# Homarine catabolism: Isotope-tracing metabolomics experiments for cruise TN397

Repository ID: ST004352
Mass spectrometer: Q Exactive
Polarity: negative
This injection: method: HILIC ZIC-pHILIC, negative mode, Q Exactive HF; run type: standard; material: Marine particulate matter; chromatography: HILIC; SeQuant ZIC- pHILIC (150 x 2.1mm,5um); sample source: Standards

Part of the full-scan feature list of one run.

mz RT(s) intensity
211.074 405 1.9e5
96.959 405 1.8e5
125.071 405 1.8e5
101.035 405 1.8e5
176.094 405 1.7e5
176.057 405 1.7e5
158.035 405 1.7e5
255.100 405 1.7e5
172.051 405 1.6e5
142.040 405 1.5e5
164.057 405 1.4e5
162.030 405 1.4e5
180.078 405 1.4e5
189.089 405 1.3e5
88.003 405 1.3e5
68.024 405 1.1e5
242.105 405 1.1e5
224.094 405 1.1e5
61.011 405 1.1e5
61.004 405 1.1e5
71.013 405 1.0e5
176.046 405 9.3e4
227.093 405 8.4e4
165.041 405 7.8e4
123.540 405 7.6e4
61.002 406 1.8e5
80.011 406 4.8e4
214.081 407 6.0e4
169.098 412 1.9e5
154.947 413 1.1e5
243.100 413 4.0e4
61.010 413 4.0e4
78.966 415 4.0e4
61.017 415 3.1e5
210.059 415 5.3e4
199.170 415 4.1e4
115.014 416 3.9e4
172.957 418 3.9e5
173.957 418 5.3e4
122.975 418 4.8e4
134.960 418 4.5e4
235.954 418 4.0e4
129.055 418 3.9e4
221.155 420 3.9e4
93.028 421 4.3e4
175.011 422 5.2e4
61.009 423 5.0e4
135.067 424 3.0e5
160.062 424 1.6e5
108.039 424 1.5e5
179.057 424 9.7e4
61.027 424 8.5e4
178.062 424 7.7e4
108.032 424 7.3e4
110.071 424 6.6e4
205.073 424 5.5e4
141.066 424 5.1e4
200.057 424 5.0e4
137.054 424 4.8e4
180.078 424 4.7e4
223.073 424 4.7e4
96.976 426 2.6e5
96.056 426 2.1e5
200.094 426 1.4e5
199.074 426 6.9e4
154.061 426 6.4e4
149.083 426 6.3e4
193.073 426 6.1e4
187.073 426 5.9e4
215.105 426 5.8e4
243.100 426 5.7e4
119.044 426 5.0e4
176.046 426 5.0e4
155.036 426 4.7e4
139.062 426 4.1e4
116.024 427 1.5e5
157.012 427 9.6e4
228.089 427 6.5e4
137.071 427 4.1e4
93.019 427 4.0e4
131.044 427 4.0e4
176.057 427 3.8e4
346.119 428 6.2e4
136.027 428 5.5e4
211.073 428 4.7e4
93.045 429 5.4e4
218.105 429 5.0e4
71.013 429 4.4e4
80.916 430 4.7e4
134.055 430 3.9e4
115.003 431 4.6e4
210.059 431 4.1e4
79.956 432 4.2e4
221.155 433 4.3e4
61.017 435 4.8e5
330.051 435 6.1e4
164.035 435 4.1e4
243.100 435 4.0e4
159.031 436 4.8e4
89.023 437 1.5e5
